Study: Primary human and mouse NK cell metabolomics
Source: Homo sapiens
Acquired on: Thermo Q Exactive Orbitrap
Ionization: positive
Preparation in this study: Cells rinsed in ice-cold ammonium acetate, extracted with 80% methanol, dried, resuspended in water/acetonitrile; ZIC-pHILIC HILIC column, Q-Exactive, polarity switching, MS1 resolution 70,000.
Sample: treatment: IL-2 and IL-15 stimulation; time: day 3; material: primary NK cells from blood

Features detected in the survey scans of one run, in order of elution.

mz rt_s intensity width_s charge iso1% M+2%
130.050 258 2.3e5 14 - - -
268.140 258 1.7e5 24 1 11 -
117.139 262 1.6e5 13 - - -
144.102 265 2.4e5 27 1 8 -
176.066 265 1.2e5 43 - - -
86.097 272 1.1e7 30 1 6 -
187.107 272 1.3e6 13 1 8 -
130.050 272 9.4e5 16 - - -
132.102 275 1.8e7 43 1 0 -
133.105 275 1.3e6 43 1 3 -
204.123 278 3.5e6 30 1 10 1
132.097 278 1.2e5 36 - - -
184.064 282 2.4e5 20 1 4 5
150.058 282 2.1e5 10 - - -
86.097 285 1.1e7 23 1 0 -
133.133 285 3.7e5 17 - - -
84.045 285 1.8e5 23 - - -
118.086 288 1.8e6 26 1 5 1
133.032 288 5.5e5 10 - - -
130.159 288 4.3e5 17 1 9 -
233.113 292 8.0e5 17 1 10 -
102.055 298 2.1e5 16 - - -
133.032 302 4.0e6 13 1 5 3
185.165 302 2.0e5 16 1 11 -
150.058 305 7.6e6 16 1 5 4
104.053 305 1.6e6 16 - - -
227.079 305 7.2e5 19 1 11 -
239.105 305 6.2e5 13 1 8 4
174.014 305 1.7e5 29 - - -
261.087 305 1.6e5 10 - - -
130.050 308 2.3e7 9 1 6 1
188.070 308 1.2e7 13 1 12 -
205.097 308 5.5e6 13 1 12 -
84.045 308 2.3e6 9 1 4 -
280.138 308 7.3e5 9 1 11 -
262.128 308 7.2e5 9 1 13 -
146.060 308 6.3e5 13 1 9 8
259.092 308 5.9e5 9 - - -
244.129 308 4.5e5 9 - - -
171.076 308 3.5e5 13 - - -
144.081 308 3.0e5 13 - - -
118.065 308 2.8e5 13 1 7 -
159.091 308 2.7e5 13 - - -
132.081 308 2.0e5 13 - - -
170.060 308 1.1e5 13 - - -
258.108 311 1.2e5 19 1 13 -
112.051 314 1.3e5 19 - - -
112.112 318 2.9e6 134 1 7 -
139.050 318 9.0e5 13 1 7 -
72.081 318 1.4e5 13 - - -
152.057 321 1.7e5 13 1 6 -
286.104 324 1.4e5 26 1 11 -
147.076 324 1.3e5 16 - - -
261.144 324 1.1e5 23 1 9 -
146.081 327 1.3e5 13 - - -
118.086 331 8.1e6 20 1 6 -
72.081 334 2.2e6 20 1 5 -
244.079 334 2.3e5 20 1 8 -
70.066 344 1.1e6 10 1 6 -
116.076 344 1.1e5 23 - - -
116.071 347 4.4e7 19 1 6 -
116.067 350 2.3e5 19 1 4 67
113.116 350 2.0e5 13 - - -
117.068 350 1.4e5 23 - - -
70.066 353 1.0e6 16 - - -
170.092 353 2.7e5 16 1 8 -
122.081 357 4.7e6 16 1 5 -
123.044 357 1.7e6 16 1 8 -
119.049 357 1.1e6 13 1 9 -
204.063 357 4.8e5 16 1 9 -
226.045 357 3.4e5 19 1 11 -
121.065 357 1.2e5 16 1 11 -
182.081 360 9.7e6 16 1 10 -
136.076 360 4.5e6 16 1 9 -
165.054 360 4.5e6 16 1 9 -
147.044 360 8.4e5 16 1 10 -
104.071 360 7.1e5 16 1 5 -
250.050 360 3.1e5 42 1 7 9
344.133 360 2.1e5 19 1 18 -
333.168 360 1.3e5 16 - - -
162.112 369 2.7e6 19 1 8 1
203.052 369 8.5e5 16 1 7 -
234.077 373 1.6e6 48 1 7 5
146.117 373 2.8e5 16 1 6 -
102.128 376 1.2e5 13 - - -
166.053 379 1.0e7 16 1 5 4
188.035 379 2.4e6 16 1 5 4
149.027 379 1.5e6 16 1 5 4
210.017 379 1.9e5 16 1 7 -
102.055 379 1.9e5 16 - - -
75.027 379 1.4e5 13 - - -
250.092 383 1.6e5 23 1 8 -
144.065 383 1.6e5 13 - - -
247.128 386 1.4e5 13 - - -
205.068 389 1.7e6 13 1 7 -
380.165 389 5.4e5 19 1 14 2
143.031 389 2.6e5 13 - - -
212.095 392 2.7e7 51 1 7 5
247.057 392 5.2e5 12 - - -
174.076 392 2.2e5 38 1 9 -
